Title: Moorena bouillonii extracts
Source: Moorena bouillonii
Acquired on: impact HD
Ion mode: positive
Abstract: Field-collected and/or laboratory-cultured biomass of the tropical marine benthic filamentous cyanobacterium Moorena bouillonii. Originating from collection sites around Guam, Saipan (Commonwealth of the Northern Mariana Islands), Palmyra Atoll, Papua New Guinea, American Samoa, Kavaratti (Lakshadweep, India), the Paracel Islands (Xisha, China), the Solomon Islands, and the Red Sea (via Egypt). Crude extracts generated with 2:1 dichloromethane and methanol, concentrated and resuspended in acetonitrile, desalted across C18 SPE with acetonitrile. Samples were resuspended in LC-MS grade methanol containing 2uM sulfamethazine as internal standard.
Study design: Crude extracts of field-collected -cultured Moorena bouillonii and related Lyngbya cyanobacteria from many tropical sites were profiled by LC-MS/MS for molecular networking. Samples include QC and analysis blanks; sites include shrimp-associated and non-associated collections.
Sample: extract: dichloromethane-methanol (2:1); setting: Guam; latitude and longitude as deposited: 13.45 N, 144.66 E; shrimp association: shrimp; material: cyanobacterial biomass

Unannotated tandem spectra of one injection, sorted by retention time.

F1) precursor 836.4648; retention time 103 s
836.465(100), 684.330(1), 683.329(4), 682.326(10), 569.262(1), 568.262(2), 567.261(6), 458.168(1), 386.144(1)

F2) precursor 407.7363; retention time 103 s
397.296(15), 333.117(14), 292.161(26), 270.193(14), 264.108(8), 246.098(13), 243.155(13), 208.060(10), 182.098(21), 182.044(14), 168.026(19), 157.028(9), 156.025(88), 137.107(21), 135.055(9), 121.038(22), 116.043(55), 114.994(26), 102.025(11), 101.087(13), 100.083(100), 70.031(8)

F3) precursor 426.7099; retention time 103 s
421.124(14), 420.121(38), 402.111(26), 390.256(14), 389.258(9), 388.253(39), 361.079(7), 356.226(7), 350.142(46), 343.171(6), 301.110(39), 292.111(11), 287.113(6), 247.071(7), 246.098(10), 229.060(8), 183.100(9), 182.097(100), 121.041(7), 102.063(27), 100.083(10), 70.032(9)

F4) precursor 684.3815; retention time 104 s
622.031(1), 531.321(2), 530.319(5), 419.234(1), 418.233(4), 417.232(15), 404.220(2), 403.215(5), 292.131(2), 291.129(17), 290.126(86), 277.114(2), 276.109(12), 263.131(2), 262.129(12), 249.114(1), 248.113(10), 210.129(1), 165.089(12), 164.085(100), 156.079(2), 99.015(20)

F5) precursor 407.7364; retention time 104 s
397.300(17), 333.117(16), 292.160(26), 264.108(10), 246.098(10), 243.156(8), 236.113(9), 208.061(12), 182.097(24), 182.044(12), 168.026(22), 161.111(9), 157.028(10), 156.025(90), 137.107(19), 135.055(13), 121.038(22), 116.043(57), 114.994(23), 102.026(12), 100.083(100), 70.031(12)

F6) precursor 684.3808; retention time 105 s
531.314(2), 530.319(3), 418.233(5), 417.233(16), 404.221(1), 403.216(5), 292.131(2), 291.130(15), 290.126(84), 277.111(2), 276.110(6), 263.133(2), 262.130(11), 249.115(2), 248.113(7), 165.088(11), 164.085(100), 156.078(1), 128.080(1), 99.014(18)

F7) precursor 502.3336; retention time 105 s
502.332(35), 468.240(4), 387.243(2), 386.241(6), 374.220(3), 372.246(3), 350.256(2), 160.110(14), 115.104(9), 114.100(100)

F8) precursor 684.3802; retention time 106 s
530.320(2), 418.233(4), 417.232(14), 404.219(1), 403.215(3), 292.134(1), 291.130(14), 290.126(77), 276.110(4), 263.133(2), 262.129(9), 248.113(5), 165.088(12), 164.085(100), 156.079(1), 100.018(1), 99.014(21)

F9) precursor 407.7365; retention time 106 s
397.299(26), 333.118(19), 292.159(33), 270.194(8), 246.098(11), 243.156(17), 236.112(8), 208.058(9), 182.096(25), 182.043(30), 168.026(15), 157.029(11), 156.025(96), 137.108(23), 135.056(8), 121.038(24), 116.043(47), 114.994(14), 111.088(7), 102.026(11), 101.086(8), 100.082(100)

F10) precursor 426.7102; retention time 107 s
424.222(7), 421.120(8), 420.121(32), 402.110(10), 390.249(6), 389.258(6), 388.252(21), 357.174(6), 350.142(28), 301.111(25), 292.105(8), 273.077(11), 244.118(7), 225.098(6), 182.097(100), 156.024(6), 102.061(11), 84.928(6), 70.031(16)

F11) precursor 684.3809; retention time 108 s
530.319(2), 418.234(3), 417.232(12), 403.216(3), 292.133(1), 291.130(14), 290.126(71), 276.110(5), 263.134(2), 262.130(8), 248.114(4), 165.088(11), 164.085(100), 156.080(1), 99.014(21)

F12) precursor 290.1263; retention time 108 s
202.091(4), 165.086(12), 164.960(5), 164.085(100), 149.060(7), 99.014(49)

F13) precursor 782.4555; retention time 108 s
782.455(100), 738.464(5), 698.408(7), 697.400(16), 669.366(7), 667.388(7), 585.323(5), 584.316(8), 554.302(16), 520.320(5), 469.247(8), 407.227(5), 292.160(11), 229.140(6), 208.062(6), 199.125(23), 168.079(5), 168.026(8), 156.080(10), 143.066(5), 142.062(66), 114.063(19)

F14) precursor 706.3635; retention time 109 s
706.362(100), 644.012(2), 622.030(2), 542.241(3), 524.314(3), 449.125(1), 438.245(1), 437.173(1), 418.223(2), 417.224(4), 379.046(1), 312.110(4), 312.067(1), 284.079(1), 282.083(1), 253.052(1), 225.052(2)

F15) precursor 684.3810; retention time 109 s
530.320(2), 418.235(3), 417.231(12), 404.219(1), 403.215(4), 292.130(2), 291.129(11), 290.126(68), 276.110(6), 263.131(2), 262.129(11), 248.114(6), 210.133(1), 165.088(12), 164.085(100), 156.080(2), 100.018(1), 99.014(21)

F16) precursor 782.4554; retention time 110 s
782.455(100), 766.459(7), 698.403(8), 697.403(16), 669.375(6), 584.320(7), 555.309(6), 554.304(19), 504.322(6), 469.245(13), 407.232(8), 388.162(7), 292.163(12), 229.138(8), 199.124(29), 168.082(12), 168.025(7), 156.081(7), 143.065(9), 142.062(78), 114.065(18), 86.066(6)

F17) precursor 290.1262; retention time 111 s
165.089(12), 164.085(100), 161.071(5), 149.058(8), 99.015(61), 84.928(8)

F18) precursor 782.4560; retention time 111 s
782.455(100), 766.462(6), 698.405(7), 697.400(15), 669.368(7), 667.389(7), 584.311(9), 555.306(7), 554.304(14), 504.319(7), 469.250(14), 388.160(9), 292.162(12), 229.139(8), 208.062(6), 199.125(23), 168.079(8), 168.025(8), 156.078(9), 143.067(7), 142.062(82), 114.064(21)

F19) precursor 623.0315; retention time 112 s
623.031(100), 558.014(29), 541.005(10), 540.003(86), 478.986(4), 477.986(37), 475.989(18), 457.978(5), 455.982(18), 415.966(11), 413.970(12), 393.963(21), 373.956(4), 353.945(4), 351.950(7), 331.943(10), 289.931(6)

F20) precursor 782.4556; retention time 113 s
782.456(100), 766.459(7), 698.399(7), 697.401(12), 669.377(6), 667.388(8), 584.313(9), 555.306(7), 554.304(20), 469.248(12), 388.160(10), 292.160(15), 229.141(9), 208.062(7), 199.125(24), 168.081(10), 168.025(10), 156.078(13), 143.065(9), 142.062(87), 128.080(7), 114.064(12)

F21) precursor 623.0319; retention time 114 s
623.032(100), 558.015(31), 541.006(11), 540.004(93), 478.985(4), 477.985(36), 475.990(21), 457.980(6), 455.983(19), 415.968(13), 413.971(13), 395.958(5), 393.963(21), 353.946(5), 351.952(9), 333.939(4), 331.944(11), 329.948(4), 291.926(4), 290.916(4), 289.931(7), 269.925(5)

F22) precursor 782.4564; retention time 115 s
782.455(100), 738.470(5), 698.411(6), 697.401(13), 584.317(7), 555.307(8), 554.301(15), 504.320(5), 469.247(8), 407.237(5), 388.167(6), 376.214(5), 292.161(11), 229.140(11), 208.060(5), 199.125(27), 168.081(8), 168.024(8), 156.079(10), 143.065(8), 142.062(49), 114.064(16)

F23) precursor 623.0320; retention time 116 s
623.032(100), 558.015(31), 541.005(11), 540.004(94), 478.985(4), 477.985(36), 475.990(23), 457.979(6), 455.983(19), 415.967(13), 413.970(14), 395.959(4), 393.964(22), 373.956(4), 353.947(5), 351.951(9), 331.944(11), 311.936(4), 291.926(4), 290.915(4), 289.931(7), 269.924(4)

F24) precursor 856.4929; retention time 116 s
856.494(33), 838.479(16), 828.516(15), 754.434(31), 753.430(60), 512.265(14), 511.258(47), 461.186(13), 460.184(32), 398.303(31), 397.297(100), 357.118(47), 334.174(24), 270.193(35), 243.154(39), 213.142(27), 182.098(14), 180.027(49), 156.079(62), 128.081(21), 116.043(26), 100.082(21)

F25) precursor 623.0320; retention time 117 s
623.031(100), 558.016(29), 541.007(10), 540.004(87), 477.985(33), 475.990(20), 457.979(6), 455.983(18), 415.965(12), 413.971(11), 393.963(19), 373.957(4), 353.946(4), 351.951(7), 331.944(9), 290.915(5), 289.930(6), 287.935(4), 269.923(4)

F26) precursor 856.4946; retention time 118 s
856.493(40), 838.482(17), 828.519(20), 754.434(30), 753.427(73), 512.263(20), 511.262(33), 460.186(36), 398.301(27), 397.299(100), 358.122(13), 357.119(35), 334.173(16), 270.191(39), 243.154(39), 213.142(22), 182.096(18), 180.027(55), 156.079(63), 128.081(22), 116.044(24), 100.082(25)

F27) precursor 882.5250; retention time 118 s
882.525(100), 880.473(4), 879.475(7), 878.468(2), 866.247(4), 864.242(3), 852.248(2), 851.252(6), 850.246(13), 828.198(2), 826.202(4), 806.211(2), 792.224(3), 791.229(6), 790.225(20), 769.479(2), 768.467(3), 767.460(5), 586.341(3), 577.062(2), 513.302(2), 182.007(2)

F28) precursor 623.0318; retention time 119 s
623.031(100), 558.014(31), 541.007(10), 540.004(92), 478.984(4), 477.986(35), 475.990(20), 457.980(5), 455.982(18), 415.965(11), 413.971(12), 395.959(4), 393.964(20), 373.958(4), 353.946(4), 351.951(7), 331.944(10), 291.925(4), 290.916(4), 289.931(6), 269.923(4)

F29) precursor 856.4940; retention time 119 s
856.492(40), 838.486(17), 828.518(20), 796.492(16), 754.430(25), 753.432(52), 571.295(18), 511.261(33), 460.186(27), 444.192(21), 413.294(22), 398.302(22), 397.299(100), 357.118(19), 334.175(15), 270.190(24), 243.154(37), 213.143(26), 180.027(45), 156.079(67), 128.081(24), 100.083(21)

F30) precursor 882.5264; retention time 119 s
882.526(100), 880.478(2), 879.477(4), 878.470(2), 866.243(2), 865.246(2), 852.246(3), 851.246(5), 850.244(17), 828.203(2), 826.202(6), 792.220(3), 791.224(10), 790.228(21), 768.463(4), 767.459(6), 749.182(2), 586.347(2), 577.058(2), 200.019(3), 171.985(2), 140.084(3)

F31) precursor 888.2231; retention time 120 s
888.221(70), 886.223(100), 885.532(5), 884.537(14), 854.247(4), 853.249(9), 852.248(22), 851.250(23), 850.248(53), 829.203(5), 828.195(10), 827.210(7), 826.199(15), 794.229(4), 793.227(10), 792.220(31), 791.227(26), 790.225(62), 583.082(3), 412.071(3), 410.068(3), 403.120(3)

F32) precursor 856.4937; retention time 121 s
856.494(40), 854.478(19), 828.514(30), 754.427(19), 753.431(48), 571.287(28), 511.257(33), 460.187(31), 444.189(32), 413.294(30), 398.302(31), 397.298(74), 357.119(35), 270.192(43), 243.157(52), 213.142(42), 182.098(21), 180.027(52), 156.079(100), 128.080(27), 116.044(23), 100.082(26)

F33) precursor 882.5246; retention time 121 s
882.523(100), 880.477(2), 879.484(4), 866.240(3), 864.244(2), 852.243(3), 851.250(6), 850.244(16), 828.205(2), 827.194(2), 826.207(6), 806.214(2), 792.231(3), 791.228(6), 790.225(24), 768.468(2), 767.457(4), 586.345(2), 410.069(2), 353.016(2), 200.021(2), 182.007(2)

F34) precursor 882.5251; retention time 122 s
882.525(100), 880.492(3), 866.237(2), 865.236(2), 864.240(3), 852.248(3), 851.246(6), 850.246(12), 828.200(1), 827.198(2), 826.201(6), 792.219(3), 791.227(3), 790.224(14), 768.439(1), 767.462(6), 586.345(3), 580.182(1), 577.060(1), 410.073(2), 200.019(3), 182.004(1)

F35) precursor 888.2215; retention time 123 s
888.223(63), 886.222(100), 885.532(10), 884.534(22), 854.232(5), 853.245(7), 852.247(24), 851.248(20), 850.245(57), 829.194(5), 828.197(9), 827.204(9), 826.199(16), 794.226(5), 793.227(11), 792.221(32), 791.226(27), 790.226(65), 769.464(4), 410.076(4), 403.123(4), 352.024(4)

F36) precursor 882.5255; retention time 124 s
882.524(100), 879.486(2), 866.232(1), 864.237(2), 852.244(2), 851.247(1), 850.246(6), 828.196(1), 826.200(1), 792.224(3), 791.232(2), 790.225(10), 769.461(2), 768.463(2), 767.465(5), 696.370(1), 587.346(1), 586.344(3), 577.062(2), 200.016(1), 182.005(1), 140.082(1)

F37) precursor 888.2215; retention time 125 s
888.220(76), 886.222(100), 885.526(14), 884.532(27), 854.484(5), 854.238(8), 853.251(7), 852.244(37), 851.253(24), 850.246(61), 829.220(4), 828.192(12), 827.208(5), 826.198(21), 795.217(4), 794.211(5), 793.224(15), 792.226(37), 791.234(32), 790.225(83), 412.072(7), 410.073(11)

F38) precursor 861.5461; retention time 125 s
830.526(11), 829.521(40), 828.514(75), 804.218(10), 797.500(12), 796.491(36), 586.351(10), 441.270(9), 432.205(12), 397.302(9), 373.167(13), 353.022(9), 243.156(15), 213.142(25), 200.020(21), 182.096(9), 182.004(10), 171.984(14), 156.079(100), 140.083(12), 128.081(26), 100.082(13)

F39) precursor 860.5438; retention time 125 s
860.535(12), 857.497(11), 830.531(10), 829.517(43), 828.516(81), 797.491(18), 796.486(27), 754.433(10), 577.064(10), 554.322(10), 500.274(10), 441.267(11), 432.205(11), 397.296(20), 373.164(16), 243.154(24), 213.143(24), 182.100(15), 180.028(11), 156.079(100), 128.080(35), 100.084(12)

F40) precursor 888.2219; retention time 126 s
888.223(76), 886.552(5), 886.222(100), 885.535(14), 884.530(42), 854.251(4), 853.248(10), 852.243(23), 851.245(21), 850.247(55), 831.193(4), 830.191(5), 829.210(7), 828.211(10), 826.195(11), 794.223(6), 793.238(9), 792.223(35), 791.226(34), 790.222(69), 412.075(4), 156.077(4)

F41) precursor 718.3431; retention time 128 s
716.438(4), 567.283(3), 566.278(15), 565.285(12), 564.284(31), 440.182(3), 439.177(21), 438.180(16), 437.178(59), 313.073(3), 312.070(18), 311.078(11), 310.073(63), 285.076(3), 284.074(21), 283.081(11), 282.153(2), 282.076(100), 190.069(2), 156.079(2), 121.039(4), 100.084(3)

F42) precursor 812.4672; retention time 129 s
812.464(100), 796.472(16), 782.451(7), 768.475(7), 727.406(10), 697.402(13), 570.300(16), 543.262(8), 485.248(10), 431.176(8), 430.174(20), 418.173(17), 270.194(10), 243.154(16), 213.142(46), 185.108(16), 182.098(18), 157.082(11), 156.079(96), 128.081(25), 116.042(10), 100.082(11)

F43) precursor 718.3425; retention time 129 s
716.433(3), 567.277(3), 566.280(15), 565.287(12), 564.281(35), 440.177(5), 439.175(17), 438.181(14), 437.178(63), 313.075(5), 312.070(20), 311.074(13), 310.073(73), 285.077(4), 284.074(29), 283.080(12), 282.076(100), 224.148(2), 163.077(3), 162.070(3), 121.038(5), 100.083(5)

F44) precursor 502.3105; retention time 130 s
502.310(100), 472.299(1), 460.301(1), 444.297(1), 443.293(3), 442.287(12), 428.273(1), 411.263(1), 410.261(2), 386.235(1), 374.221(1), 306.191(1), 292.174(1), 178.101(1)

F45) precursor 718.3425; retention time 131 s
716.440(2), 567.280(3), 566.280(11), 565.286(12), 564.282(36), 510.353(3), 440.177(3), 439.176(18), 438.182(15), 437.178(62), 312.070(21), 311.077(16), 310.073(68), 285.076(5), 284.073(27), 283.080(14), 282.149(2), 282.076(100), 164.086(3), 162.068(3), 121.038(4), 100.082(6)

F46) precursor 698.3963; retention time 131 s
545.340(2), 544.336(9), 531.146(1), 418.234(9), 417.232(29), 292.131(1), 291.129(20), 290.126(100), 263.134(6), 262.130(35), 231.089(1), 230.103(7), 224.148(5), 190.069(1), 173.074(4), 166.092(1), 165.089(8), 164.085(78), 156.081(2), 121.038(2), 100.017(1), 99.015(11)

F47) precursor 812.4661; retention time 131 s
812.464(100), 796.480(12), 698.405(9), 584.313(9), 570.297(22), 550.333(9), 543.263(11), 485.245(16), 431.178(12), 430.172(27), 418.171(13), 345.115(13), 270.192(12), 243.155(18), 213.142(36), 185.108(24), 182.097(16), 157.084(8), 156.079(89), 128.081(25), 116.043(17), 100.083(9)

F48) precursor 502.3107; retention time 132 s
502.311(100), 472.297(1), 460.302(1), 444.299(1), 443.292(3), 442.288(13), 412.279(1), 411.262(1), 410.261(2), 374.219(1), 306.191(1), 292.179(1)

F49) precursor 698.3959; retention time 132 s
622.026(1), 545.339(2), 544.334(6), 419.239(1), 418.236(7), 417.232(29), 292.131(2), 291.130(20), 290.126(100), 263.133(5), 262.130(24), 230.099(4), 224.146(5), 205.100(1), 173.075(3), 171.059(2), 165.088(11), 164.085(88), 156.079(2), 121.038(1), 99.014(13)

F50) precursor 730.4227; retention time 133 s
546.343(2), 545.338(7), 544.337(16), 446.295(1), 419.236(2), 418.236(13), 417.232(47), 292.132(2), 291.129(19), 290.126(100), 263.133(5), 262.129(27), 230.101(7), 224.148(5), 190.067(2), 173.074(4), 171.058(2), 165.088(4), 164.085(42), 156.078(2), 99.015(3), 89.029(2)

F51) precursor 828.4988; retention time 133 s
828.496(43), 798.473(16), 797.477(36), 796.474(72), 712.421(8), 711.416(8), 681.409(10), 669.365(6), 555.306(8), 554.304(21), 518.335(6), 469.248(10), 432.188(13), 397.298(8), 292.162(6), 243.154(9), 213.142(34), 182.098(16), 157.083(12), 156.079(100), 128.081(22), 100.082(6)

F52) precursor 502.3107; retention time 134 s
502.311(100), 472.301(1), 460.299(1), 444.292(1), 443.290(3), 442.287(12), 411.260(1), 410.264(2), 292.175(1), 178.101(1)

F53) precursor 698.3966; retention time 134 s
545.338(1), 544.337(4), 419.235(1), 418.235(7), 417.231(24), 292.132(2), 291.129(17), 290.126(100), 263.134(3), 262.129(19), 230.102(3), 224.146(3), 190.068(1), 173.075(2), 171.059(1), 165.088(12), 164.085(96), 156.079(1), 99.014(17)

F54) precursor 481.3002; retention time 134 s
481.300(100), 479.286(1), 449.306(1), 448.300(4), 417.276(1), 416.273(4), 356.250(1), 346.207(4), 345.204(15), 344.193(2), 343.190(8), 239.134(1), 238.128(10), 179.103(2), 179.087(2), 178.102(17), 161.108(1), 161.073(6), 160.089(1), 150.105(1), 133.076(1), 122.033(2)

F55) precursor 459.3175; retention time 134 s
457.271(2), 325.230(1), 324.226(8), 323.222(36), 322.209(3), 321.206(20), 291.193(1), 186.111(6), 185.109(60), 170.087(1), 169.084(10), 168.080(100), 167.097(1), 154.082(1), 153.079(15), 137.054(4), 136.051(54), 109.072(1), 108.053(2), 95.056(1), 93.040(2)

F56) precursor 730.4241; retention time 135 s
546.341(1), 545.337(6), 544.336(16), 419.237(2), 418.236(13), 417.232(47), 292.132(2), 291.129(20), 290.126(100), 263.131(4), 262.129(28), 230.100(7), 224.148(6), 190.067(2), 173.074(3), 171.060(2), 165.088(4), 164.085(38), 156.078(3), 121.038(2), 99.014(5), 89.029(3)

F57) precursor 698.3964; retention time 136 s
545.340(1), 544.336(3), 418.234(7), 417.232(22), 292.132(2), 291.129(19), 290.126(96), 263.132(2), 262.129(14), 224.148(4), 165.088(11), 164.085(100), 156.079(1), 100.018(1), 99.014(18)

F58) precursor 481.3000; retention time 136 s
481.300(100), 479.285(3), 449.306(1), 448.301(2), 417.274(1), 416.275(2), 356.250(1), 346.208(2), 345.205(11), 344.192(2), 343.190(11), 341.174(1), 239.131(1), 238.127(5), 179.106(1), 179.088(1), 178.101(8), 161.074(2), 133.076(1), 122.033(1)

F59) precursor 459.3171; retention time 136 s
324.225(5), 323.222(26), 322.210(5), 321.206(22), 291.196(1), 289.180(1), 206.136(1), 186.111(5), 185.108(56), 169.084(8), 168.080(100), 154.082(2), 153.079(10), 139.088(1), 137.054(6), 136.051(45), 109.074(2), 108.052(2), 95.055(2)

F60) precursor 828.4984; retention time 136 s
828.498(37), 798.478(14), 797.473(37), 796.472(74), 712.421(5), 711.415(10), 681.405(8), 584.316(8), 555.303(9), 554.302(20), 469.248(9), 430.173(9), 397.299(13), 292.161(10), 243.155(10), 213.142(30), 182.098(15), 168.025(5), 157.083(10), 156.079(100), 128.081(26), 100.082(6)

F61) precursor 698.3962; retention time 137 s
544.336(2), 418.236(5), 417.232(21), 292.132(2), 291.130(17), 290.126(97), 263.133(2), 262.130(12), 224.147(3), 165.088(11), 164.085(100), 156.079(1), 99.015(19)

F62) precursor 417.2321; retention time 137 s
291.130(2), 290.126(11), 262.129(3), 173.073(1), 165.088(11), 164.085(100), 149.061(1), 121.038(2), 100.083(1), 100.017(1), 99.014(20)

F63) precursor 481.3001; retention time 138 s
481.300(100), 479.284(4), 449.302(2), 448.299(4), 417.273(1), 416.271(4), 356.250(1), 348.249(1), 346.208(2), 345.205(11), 344.194(3), 343.190(12), 239.132(1), 238.127(9), 179.094(1), 178.101(16), 161.073(6), 160.089(1), 135.056(1), 133.075(2), 122.033(2), 95.055(1)
